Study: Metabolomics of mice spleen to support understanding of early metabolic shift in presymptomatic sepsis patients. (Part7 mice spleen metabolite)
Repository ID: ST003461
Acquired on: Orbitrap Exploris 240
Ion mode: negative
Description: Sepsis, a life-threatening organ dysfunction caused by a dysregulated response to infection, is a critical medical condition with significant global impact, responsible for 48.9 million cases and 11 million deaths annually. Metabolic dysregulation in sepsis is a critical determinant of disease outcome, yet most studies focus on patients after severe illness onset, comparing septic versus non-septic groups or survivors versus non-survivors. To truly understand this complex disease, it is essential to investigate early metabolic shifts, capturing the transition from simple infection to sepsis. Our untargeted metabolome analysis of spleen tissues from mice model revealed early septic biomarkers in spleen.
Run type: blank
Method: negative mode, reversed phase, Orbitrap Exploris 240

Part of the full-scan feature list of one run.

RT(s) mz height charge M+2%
14 210.885 5.4e4 - -
14 196.805 2.6e4 - -
14 152.925 2.4e4 - -
15 236.759 6.1e4 - -
15 257.768 3.7e4 - -
15 180.879 3.0e4 - -
15 343.870 2.8e4 - -
15 566.720 2.4e4 - -
16 416.797 7.4e4 1 -
16 215.926 3.9e4 - -
16 270.866 3.7e4 - -
16 342.871 3.7e4 - -
16 255.770 5.5e4 - -
16 168.946 4.1e4 - -
17 145.941 6.3e4 - -
17 387.794 3.9e4 - -
17 126.952 3.2e4 - -
19 188.908 2.9e4 - -
19 564.727 2.6e4 - -
20 172.938 4.4e4 - -
21 169.945 3.1e4 - -
21 185.845 2.1e4 - -
21 543.803 3.6e4 - -
21 289.935 2.1e4 - -
23 406.768 2.3e4 - -
23 453.766 2.3e4 - -
24 208.934 3.0e4 - -
24 492.795 2.9e4 - -
24 211.831 2.5e4 - -
24 98.957 2.4e4 - -
24 114.918 2.3e4 - -
26 200.933 7.5e4 - -
26 199.936 7.2e4 - -
26 142.947 4.6e4 - -
26 336.836 4.0e4 - -
27 313.869 2.4e4 - -
27 171.941 2.3e4 - -
28 460.799 2.4e4 - -
29 152.951 2.1e4 - -
30 459.799 3.5e4 - -
31 418.796 3.1e4 - -
31 467.788 2.5e4 - -
31 566.722 2.1e4 - -
31 216.869 3.6e4 - -
31 218.867 3.2e4 - -
31 171.904 3.0e4 - -
31 320.864 2.8e4 - -
31 424.805 2.6e4 - -
31 287.869 2.5e4 - -
31 383.852 2.5e4 - -
31 660.709 2.4e4 - -
32 155.910 6.4e4 - -
32 85.946 6.4e4 - -
32 205.936 5.7e4 - -
32 117.936 4.8e4 - -
32 195.907 4.4e4 - -
32 107.907 2.6e4 - -
32 147.935 2.3e4 - -
34 607.726 2.2e4 - -
34 224.921 3.0e4 - -
35 115.921 3.1e4 - -
36 227.901 4.2e4 - -
37 119.908 5.0e4 - -
37 199.805 3.7e4 - -
37 151.897 4.6e4 - -
37 244.884 2.9e4 - -
38 216.871 3.6e4 - -
39 150.876 3.3e4 - -
39 209.935 2.1e4 - -
41 125.899 5.9e4 - -
41 298.835 2.2e4 - -
42 103.920 6.2e4 - -
42 500.785 4.3e4 - -
42 99.926 2.4e4 - -
42 141.913 5.1e4 - -
42 162.934 2.8e4 - -
42 457.757 2.3e4 - -
43 237.930 5.0e4 - -
43 455.759 4.2e4 - -
44 451.791 2.5e4 - -
44 100.905 2.4e4 - -
44 609.723 2.2e4 - -
45 226.901 7.6e4 - -
46 216.870 3.6e4 - -
47 145.941 6.0e4 - -
47 217.871 3.1e4 - -
47 261.851 2.8e4 - -
47 211.831 2.1e4 - -
48 267.887 3.0e4 - -
49 462.797 3.2e4 - -
49 277.877 2.2e4 - -
50 100.904 2.1e4 - -
50 208.934 3.1e4 - -
51 469.782 2.9e4 - -
52 352.853 8.8e4 - -
52 101.934 3.0e4 - -
52 195.811 5.9e4 - -
53 283.856 5.9e4 - -
53 240.872 5.1e4 - -
53 158.939 2.5e4 - -
